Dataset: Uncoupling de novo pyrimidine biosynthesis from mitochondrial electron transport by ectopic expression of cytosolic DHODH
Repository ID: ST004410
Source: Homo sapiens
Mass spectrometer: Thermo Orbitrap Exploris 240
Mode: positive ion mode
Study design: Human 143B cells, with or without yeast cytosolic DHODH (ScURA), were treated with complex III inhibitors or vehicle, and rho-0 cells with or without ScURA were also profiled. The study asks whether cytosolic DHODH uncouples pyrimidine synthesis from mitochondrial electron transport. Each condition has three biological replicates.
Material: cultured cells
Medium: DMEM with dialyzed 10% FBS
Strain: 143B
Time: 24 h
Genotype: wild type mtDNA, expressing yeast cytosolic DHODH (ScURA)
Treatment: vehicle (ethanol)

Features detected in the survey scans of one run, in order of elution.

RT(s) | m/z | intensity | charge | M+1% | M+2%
152 | 269.161 | 1.8e5 | - | - | -
152 | 252.109 | 1.7e5 | - | - | -
152 | 174.112 | 1.6e5 | - | - | -
152 | 200.092 | 1.1e5 | - | - | -
152 | 191.091 | 8.7e4 | - | - | -
152 | 176.092 | 7.8e4 | - | - | -
152 | 194.085 | 9.1e5 | - | - | -
152 | 150.055 | 7.8e5 | - | - | -
152 | 271.075 | 2.8e5 | - | - | -
152 | 282.142 | 1.1e5 | - | - | -
153 | 124.039 | 1.2e5 | - | - | -
153 | 413.266 | 6.8e4 | - | - | -
154 | 203.103 | 1.1e5 | - | - | -
155 | 156.102 | 1.3e5 | - | - | -
157 | 304.309 | 1.4e5 | - | - | -
157 | 128.954 | 1.1e5 | - | - | -
158 | 85.076 | 1.1e6 | - | - | -
158 | 98.071 | 4.9e5 | - | - | -
158 | 103.087 | 4.4e5 | - | - | -
158 | 101.071 | 1.5e5 | - | - | -
158 | 112.087 | 9.3e4 | - | - | -
158 | 115.087 | 7.6e4 | - | - | -
159 | 436.342 | 1.3e5 | 1 | 29 | -
159 | 217.107 | 8.2e4 | - | - | -
159 | 212.033 | 7.2e4 | - | - | -
160 | 220.064 | 2.0e5 | - | - | -
160 | 311.074 | 6.8e4 | - | - | -
163 | 202.107 | 6.8e5 | - | - | -
164 | 232.154 | 3.4e5 | 1 | 11 | -
165 | 195.123 | 4.6e5 | - | - | -
165 | 156.981 | 1.7e5 | - | - | -
165 | 481.212 | 8.3e4 | - | - | -
166 | 377.146 | 1.8e5 | - | - | -
166 | 220.105 | 1.1e5 | - | - | -
166 | 220.123 | 4.6e5 | - | - | -
166 | 90.055 | 2.1e5 | - | - | -
166 | 217.107 | 8.8e4 | - | - | -
166 | 480.232 | 7.5e4 | - | - | -
166 | 220.099 | 7.3e4 | - | - | -
166 | 265.176 | 6.7e4 | - | - | -
167 | 505.175 | 1.7e5 | 1 | 21 | -
168 | 155.154 | 1.3e5 | - | - | -
168 | 246.114 | 1.1e5 | - | - | -
169 | 184.097 | 8.2e5 | - | - | -
169 | 221.115 | 3.9e5 | - | - | -
169 | 150.112 | 3.1e5 | - | - | -
169 | 462.214 | 3.1e5 | 1 | 16 | -
169 | 304.074 | 1.1e5 | - | - | -
169 | 98.024 | 1.1e5 | - | - | -
170 | 453.188 | 5.7e5 | - | - | -
170 | 166.086 | 3.1e5 | - | - | -
170 | 475.170 | 2.4e5 | 1 | 16 | -
170 | 327.106 | 9.7e4 | - | - | -
170 | 226.926 | 9.2e4 | - | - | -
170 | 435.177 | 7.5e4 | - | - | -
170 | 323.181 | 7.3e4 | - | - | -
171 | 220.111 | 7.2e5 | - | - | -
171 | 483.193 | 5.1e5 | 1 | 21 | -
171 | 90.055 | 2.3e5 | - | - | -
172 | 171.149 | 6.5e5 | - | - | -
172 | 258.074 | 5.1e5 | - | - | -
172 | 195.123 | 4.7e5 | - | - | -
172 | 396.332 | 1.0e5 | - | - | -
172 | 185.100 | 9.3e4 | - | - | -
172 | 242.093 | 6.7e4 | - | - | -
173 | 194.085 | 8.6e5 | - | - | -
173 | 264.082 | 4.9e5 | - | - | -
173 | 304.312 | 1.2e5 | - | - | -
173 | 454.192 | 1.2e5 | - | - | -
173 | 115.123 | 1.2e5 | - | - | -
173 | 304.291 | 1.1e5 | - | - | -
173 | 139.123 | 9.7e4 | - | - | -
173 | 261.134 | 6.6e4 | - | - | -
174 | 305.135 | 1.0e5 | - | - | -
175 | 306.122 | 2.0e5 | - | - | -
177 | 182.056 | 9.6e4 | - | - | -
178 | 305.113 | 8.2e4 | - | - | -
179 | 89.107 | 8.2e4 | - | - | -
180 | 195.123 | 4.8e5 | - | - | -
181 | 268.104 | 6.2e5 | - | - | -
181 | 256.067 | 1.2e5 | - | - | -
182 | 205.118 | 7.9e4 | - | - | -
184 | 194.085 | 9.0e5 | - | - | -
184 | 276.127 | 7.6e4 | - | - | -
185 | 269.107 | 7.3e4 | - | - | -
186 | 391.073 | 1.1e5 | - | - | -
187 | 376.102 | 1.4e5 | - | - | -
187 | 309.127 | 1.1e5 | - | - | -
189 | 397.081 | 2.1e5 | 1 | 19 | -
189 | 586.187 | 1.1e5 | 1 | 30 | -
189 | 208.064 | 8.6e4 | - | - | -
190 | 375.099 | 7.7e5 | - | - | -
191 | 355.113 | 1.5e5 | - | - | -
192 | 246.145 | 1.1e5 | - | - | -
193 | 314.092 | 1.3e5 | - | - | -
194 | 136.062 | 2.9e5 | - | - | -
194 | 212.089 | 6.9e4 | - | - | -
195 | 120.081 | 7.8e5 | - | - | -
195 | 96.044 | 1.4e5 | - | - | -
197 | 85.076 | 3.1e5 | - | - | -
197 | 230.248 | 2.2e5 | - | - | -
197 | 218.139 | 1.0e5 | - | - | -
199 | 167.090 | 7.4e5 | - | - | -
199 | 100.112 | 1.1e5 | - | - | -
200 | 210.134 | 3.7e5 | 1 | 13 | -
201 | 146.118 | 1.9e5 | 1 | 12 | -
202 | 85.076 | 8.2e5 | - | - | -
202 | 103.087 | 4.1e5 | - | - | -
202 | 98.071 | 2.6e5 | - | - | -
202 | 114.066 | 1.6e5 | - | - | -
202 | 115.087 | 1.6e5 | - | - | -
202 | 101.071 | 1.5e5 | - | - | -
203 | 194.085 | 1.0e6 | - | - | -
203 | 189.073 | 8.3e5 | - | - | -
203 | 277.126 | 6.8e4 | - | - | -
205 | 192.069 | 1.2e5 | - | - | -
207 | 189.073 | 1.1e6 | 1 | 7 | -
208 | 294.155 | 2.2e5 | - | - | -
208 | 263.110 | 1.1e5 | - | - | -
209 | 149.060 | 4.1e5 | - | - | -
209 | 316.137 | 7.3e4 | - | - | -
209 | 166.072 | 6.6e4 | - | - | -
210 | 216.066 | 2.3e5 | - | - | -
210 | 236.073 | 1.9e5 | - | - | -
210 | 269.161 | 7.9e4 | - | - | -
210 | 276.144 | 6.6e4 | - | - | -
211 | 361.075 | 9.7e4 | - | - | -
212 | 210.050 | 7.9e5 | 1 | 11 | -
212 | 166.081 | 6.0e5 | - | - | -
212 | 193.095 | 1.8e5 | - | - | -
212 | 397.111 | 9.1e4 | - | - | -
213 | 166.080 | 3.1e5 | - | - | -
213 | 212.090 | 1.6e5 | - | - | -
213 | 421.138 | 1.2e5 | - | - | -
213 | 410.217 | 7.4e4 | - | - | -
214 | 166.082 | 1.1e6 | - | - | -
215 | 190.107 | 7.8e5 | - | - | -
215 | 237.087 | 6.2e5 | 1 | 14 | -
215 | 188.068 | 3.5e5 | - | - | -
215 | 235.080 | 3.1e5 | - | - | -
215 | 259.069 | 2.6e5 | - | - | -
215 | 332.170 | 2.0e5 | - | - | -
215 | 241.128 | 1.1e5 | - | - | -
215 | 406.207 | 1.1e5 | - | - | -
215 | 226.925 | 1.0e5 | - | - | -
215 | 548.297 | 8.9e4 | - | - | -
215 | 556.363 | 8.3e4 | - | - | -
215 | 232.129 | 7.8e4 | - | - | -
215 | 341.182 | 7.5e4 | - | - | -
216 | 404.218 | 6.5e5 | 1 | 21 | -
216 | 190.086 | 4.0e5 | 1 | 14 | -
216 | 207.113 | 2.1e5 | - | - | -
216 | 107.049 | 1.6e5 | - | - | -
216 | 552.164 | 1.3e5 | - | - | -
216 | 214.099 | 1.3e5 | - | - | -
216 | 274.176 | 1.2e5 | - | - | -
216 | 732.554 | 1.2e5 | 1 | 41 | -
216 | 409.067 | 1.0e5 | - | - | -
216 | 387.085 | 9.8e4 | - | - | -
216 | 331.165 | 9.4e4 | - | - | -
216 | 184.118 | 8.9e4 | - | - | -
216 | 330.060 | 8.7e4 | - | - | -
216 | 758.570 | 8.3e4 | 1 | 51 | -
216 | 201.087 | 7.9e4 | - | - | -
216 | 260.124 | 7.7e4 | - | - | -
216 | 684.203 | 7.2e4 | - | - | -
217 | 149.060 | 9.9e5 | 1 | 12 | -
217 | 103.054 | 5.0e5 | - | - | -
217 | 454.120 | 1.8e5 | 1 | 27 | -
217 | 459.285 | 9.4e4 | - | - | -
217 | 91.054 | 8.4e4 | - | - | -
217 | 140.959 | 7.9e4 | - | - | -
217 | 760.585 | 7.7e4 | - | - | -
217 | 506.115 | 7.6e4 | - | - | -
217 | 378.285 | 7.4e4 | - | - | -
217 | 118.065 | 6.9e4 | - | - | -
218 | 167.083 | 4.7e5 | - | - | -
218 | 166.093 | 2.8e5 | - | - | -
218 | 178.006 | 1.4e5 | - | - | -
218 | 120.084 | 1.3e5 | - | - | -
218 | 213.095 | 1.2e5 | - | - | -
218 | 212.102 | 1.1e5 | - | - | -
218 | 384.177 | 8.8e4 | - | - | -
218 | 219.033 | 8.1e4 | - | - | -
219 | 131.049 | 4.8e5 | - | - | -
219 | 377.174 | 1.9e5 | 1 | 18 | -
219 | 186.076 | 1.3e5 | - | - | -
219 | 120.084 | 1.2e5 | - | - | -
219 | 267.059 | 8.4e4 | - | - | -
219 | 166.069 | 7.2e4 | - | - | -
219 | 314.217 | 7.1e4 | - | - | -
219 | 121.078 | 7.1e4 | - | - | -
219 | 169.094 | 6.9e4 | - | - | -
220 | 203.103 | 2.8e5 | - | - | -
220 | 371.193 | 1.3e5 | - | - | -
220 | 212.089 | 1.2e5 | - | - | -
220 | 166.057 | 1.1e5 | - | - | -
220 | 166.117 | 1.0e5 | - | - | -
220 | 119.070 | 6.9e4 | - | - | -
220 | 367.198 | 6.6e4 | - | - | -
221 | 239.106 | 2.6e5 | - | - | -
221 | 478.147 | 2.5e5 | - | - | -
221 | 244.064 | 8.8e4 | - | - | -
221 | 146.980 | 7.3e4 | - | - | -
221 | 262.165 | 6.9e4 | - | - | -
222 | 195.123 | 5.0e5 | - | - | -
222 | 319.055 | 1.8e5 | - | - | -
222 | 261.088 | 1.3e5 | - | - | -
222 | 385.029 | 8.2e4 | - | - | -
223 | 130.050 | 4.2e5 | - | - | -
223 | 352.047 | 1.1e5 | - | - | -
224 | 167.084 | 2.7e5 | - | - | -
225 | 418.083 | 8.9e4 | - | - | -
226 | 121.084 | 1.1e6 | - | - | -
226 | 88.076 | 7.3e5 | - | - | -
226 | 107.967 | 1.2e5 | - | - | -
226 | 161.092 | 1.2e5 | - | - | -
226 | 258.991 | 9.7e4 | - | - | -
226 | 221.092 | 8.6e4 | - | - | -
226 | 331.002 | 7.6e4 | - | - | -
227 | 195.123 | 4.5e5 | - | - | -
229 | 342.202 | 6.7e4 | - | - | -
230 | 190.107 | 8.4e5 | - | - | -
231 | 114.055 | 1.2e5 | - | - | -
231 | 228.098 | 1.2e5 | - | - | -
232 | 130.050 | 9.0e5 | - | - | -
233 | 217.118 | 3.1e5 | - | - | -
236 | 187.108 | 6.6e5 | 1 | 9 | -
236 | 184.060 | 1.3e5 | - | - | -
237 | 130.050 | 1.1e6 | - | - | -
238 | 310.140 | 8.0e4 | - | - | -
239 | 241.079 | 1.2e6 | - | - | -
239 | 174.014 | 5.5e5 | - | - | -
240 | 129.102 | 1.5e5 | - | - | -
240 | 131.053 | 7.0e4 | - | - | -
241 | 202.071 | 7.9e4 | - | - | -
242 | 130.159 | 2.4e5 | - | - | -
242 | 112.051 | 1.1e5 | - | - | -
242 | 454.081 | 7.2e4 | - | - | -
244 | 385.102 | 3.1e5 | - | - | -
244 | 132.096 | 2.0e5 | - | - | -
244 | 212.089 | 1.1e5 | - | - | -
245 | 174.014 | 5.9e5 | 1 | 7 | -
245 | 325.038 | 3.1e5 | - | - | -
246 | 240.144 | 9.2e4 | - | - | -
246 | 444.270 | 8.8e4 | - | - | -
248 | 190.107 | 8.8e5 | - | - | -
248 | 263.061 | 6.7e4 | - | - | -
249 | 120.081 | 7.8e5 | - | - | -
249 | 334.222 | 2.1e5 | - | - | -
249 | 184.060 | 1.7e5 | - | - | -
250 | 130.159 | 8.2e5 | - | - | -
250 | 303.056 | 3.7e5 | - | - | -
250 | 208.100 | 9.7e4 | - | - | -
250 | 536.126 | 9.6e4 | - | - | -
250 | 226.925 | 8.5e4 | - | - | -
250 | 270.145 | 7.0e4 | - | - | -
250 | 133.099 | 4.1e5 | 1 | 6 | -
250 | 257.053 | 1.8e5 | - | - | -
250 | 760.586 | 9.1e4 | 1 | 56 | -
250 | 166.084 | 6.9e4 | - | - | -
251 | 132.123 | 9.4e4 | - | - | -
252 | 370.234 | 9.2e5 | - | - | -
252 | 200.237 | 1.9e5 | - | - | -
252 | 173.128 | 1.7e5 | - | - | -
252 | 132.081 | 1.1e5 | - | - | -
252 | 191.103 | 1.1e5 | - | - | -
252 | 319.116 | 8.3e4 | - | - | -
253 | 130.050 | 9.0e5 | - | - | -
253 | 341.098 | 7.5e4 | - | - | -
253 | 270.075 | 7.3e4 | - | - | -
253 | 210.079 | 6.8e4 | - | - | -
254 | 209.092 | 2.0e5 | - | - | -
254 | 350.192 | 9.8e4 | - | - | -
254 | 84.044 | 8.5e4 | - | - | -
255 | 118.086 | 6.7e5 | - | - | -
255 | 204.123 | 5.4e5 | - | - | -
255 | 195.123 | 4.9e5 | - | - | -
255 | 184.060 | 1.3e5 | - | - | -
255 | 122.081 | 6.6e4 | - | - | -
257 | 189.087 | 8.6e5 | - | - | -
257 | 162.076 | 4.7e5 | 1 | 10 | -
257 | 211.069 | 4.3e5 | - | - | -
259 | 130.050 | 6.3e5 | - | - | -
260 | 118.086 | 9.6e5 | - | - | -
260 | 190.107 | 8.9e5 | - | - | -
262 | 130.159 | 1.1e6 | - | - | -
262 | 286.238 | 7.2e4 | - | - | -
263 | 190.090 | 1.1e5 | - | - | -
263 | 212.089 | 1.2e5 | - | - | -
263 | 212.102 | 9.9e4 | - | - | -
264 | 127.073 | 8.9e5 | 1 | 5 | -
264 | 208.100 | 2.8e5 | - | - | -
264 | 192.024 | 1.7e5 | - | - | -
264 | 280.139 | 1.0e5 | - | - | -
264 | 132.123 | 8.0e4 | - | - | -
267 | 212.102 | 8.9e4 | - | - | -
268 | 189.087 | 1.2e6 | - | - | -
268 | 209.092 | 7.6e5 | 1 | 13 | -
268 | 195.123 | 5.1e5 | - | - | -
268 | 192.065 | 2.4e5 | 1 | 14 | -
268 | 231.074 | 9.3e4 | - | - | -
268 | 170.970 | 6.7e4 | - | - | -
269 | 208.100 | 2.2e5 | - | - | -
269 | 172.060 | 1.8e5 | - | - | -
269 | 212.089 | 1.7e5 | - | - | -
269 | 425.301 | 1.1e5 | - | - | -
269 | 132.123 | 1.1e5 | - | - | -
269 | 514.312 | 9.7e4 | - | - | -
269 | 320.182 | 7.7e4 | - | - | -
269 | 87.093 | 7.4e4 | - | - | -
269 | 387.154 | 6.6e4 | - | - | -
271 | 131.082 | 8.0e4 | - | - | -
271 | 226.927 | 7.1e4 | - | - | -
272 | 371.237 | 2.0e5 | 1 | 13 | -
272 | 117.139 | 9.6e4 | - | - | -
273 | 389.203 | 1.5e5 | - | - | -
273 | 185.048 | 1.0e5 | - | - | -
274 | 132.106 | 7.3e5 | - | - | -
274 | 86.098 | 3.1e5 | 1 | 11 | -
274 | 212.098 | 2.8e5 | - | - | -
274 | 343.190 | 1.1e5 | - | - | -
275 | 87.100 | 1.0e6 | - | - | -
275 | 319.055 | 1.1e5 | - | - | -
276 | 69.070 | 3.8e5 | - | - | -
276 | 176.066 | 3.1e5 | 1 | 10 | -
276 | 522.379 | 9.1e4 | 1 | 45 | -
277 | 133.032 | 9.2e5 | - | - | -
278 | 103.087 | 1.1e6 | - | - | -
278 | 118.086 | 1.0e6 | - | - | -
278 | 87.100 | 9.7e5 | - | - | -
278 | 98.071 | 6.4e5 | - | - | -
278 | 101.071 | 2.8e5 | - | - | -
278 | 212.090 | 1.1e5 | - | - | -
280 | 133.099 | 2.5e5 | - | - | -
280 | 150.053 | 1.2e5 | - | - | -
280 | 403.112 | 8.1e4 | - | - | -
281 | 227.064 | 1.1e5 | - | - | -
284 | 85.076 | 9.0e5 | - | - | -
284 | 98.071 | 5.3e5 | - | - | -
284 | 103.087 | 4.3e5 | - | - | -
284 | 266.013 | 7.3e4 | - | - | -
285 | 213.123 | 1.1e5 | - | - | -
286 | 150.054 | 3.3e5 | - | - | -
286 | 246.108 | 1.1e5 | - | - | -
287 | 190.107 | 1.0e6 | - | - | -
287 | 133.034 | 8.1e4 | - | - | -
288 | 85.076 | 8.4e5 | - | - | -
288 | 103.087 | 3.9e5 | - | - | -
288 | 135.028 | 1.8e5 | - | - | -
288 | 377.011 | 9.3e4 | - | - | -
289 | 150.062 | 4.0e5 | 1 | 15 | 50
289 | 388.190 | 2.0e5 | 1 | 24 | -
289 | 212.090 | 1.3e5 | - | - | -
289 | 405.110 | 1.3e5 | - | - | -
289 | 212.101 | 1.3e5 | - | - | -
289 | 172.040 | 8.7e4 | - | - | -
289 | 102.037 | 6.8e4 | - | - | -
290 | 194.022 | 5.0e5 | 1 | 8 | -
291 | 151.058 | 3.4e5 | - | - | -
291 | 102.055 | 2.9e5 | - | - | -
291 | 261.121 | 2.6e5 | 1 | 15 | -
291 | 280.090 | 1.8e5 | - | - | -
291 | 151.055 | 1.6e5 | - | - | -
291 | 407.160 | 1.2e5 | - | - | -
291 | 365.055 | 1.2e5 | - | - | -
291 | 209.069 | 7.0e4 | - | - | -
291 | 277.095 | 6.6e4 | - | - | -
292 | 195.123 | 5.1e5 | - | - | -
292 | 148.043 | 2.5e5 | - | - | -
292 | 166.053 | 1.9e5 | - | - | -
292 | 188.035 | 1.3e5 | - | - | -
292 | 106.049 | 1.0e5 | - | - | -
292 | 155.054 | 6.8e4 | - | - | -
293 | 361.146 | 1.2e5 | - | - | -
293 | 491.178 | 6.6e4 | - | - | -
294 | 445.165 | 3.2e5 | 1 | 15 | -
295 | 339.621 | 6.7e4 | - | - | -
297 | 150.062 | 2.8e5 | - | - | -
297 | 310.140 | 9.9e4 | - | - | -
297 | 150.064 | 7.0e4 | - | - | -
298 | 258.108 | 2.7e5 | - | - | -
299 | 212.089 | 1.1e5 | - | - | -
300 | 212.099 | 2.1e5 | - | - | -
300 | 220.118 | 1.5e5 | - | - | -
300 | 212.103 | 1.1e5 | - | - | -
300 | 342.202 | 7.0e4 | - | - | -
301 | 251.054 | 6.7e4 | - | - | -
305 | 139.050 | 3.3e5 | - | - | -
305 | 205.090 | 1.1e5 | - | - | -
305 | 304.010 | 9.9e4 | - | - | -
305 | 190.077 | 9.8e4 | - | - | -
306 | 243.053 | 2.7e5 | - | - | -
306 | 218.092 | 1.3e5 | - | - | -
306 | 188.065 | 1.1e5 | - | - | -
306 | 409.187 | 3.2e5 | 1 | 25 | -
306 | 431.169 | 1.7e5 | - | - | -
306 | 188.076 | 1.3e5 | - | - | -
306 | 188.075 | 1.1e5 | - | - | -
307 | 146.060 | 1.8e5 | - | - | -
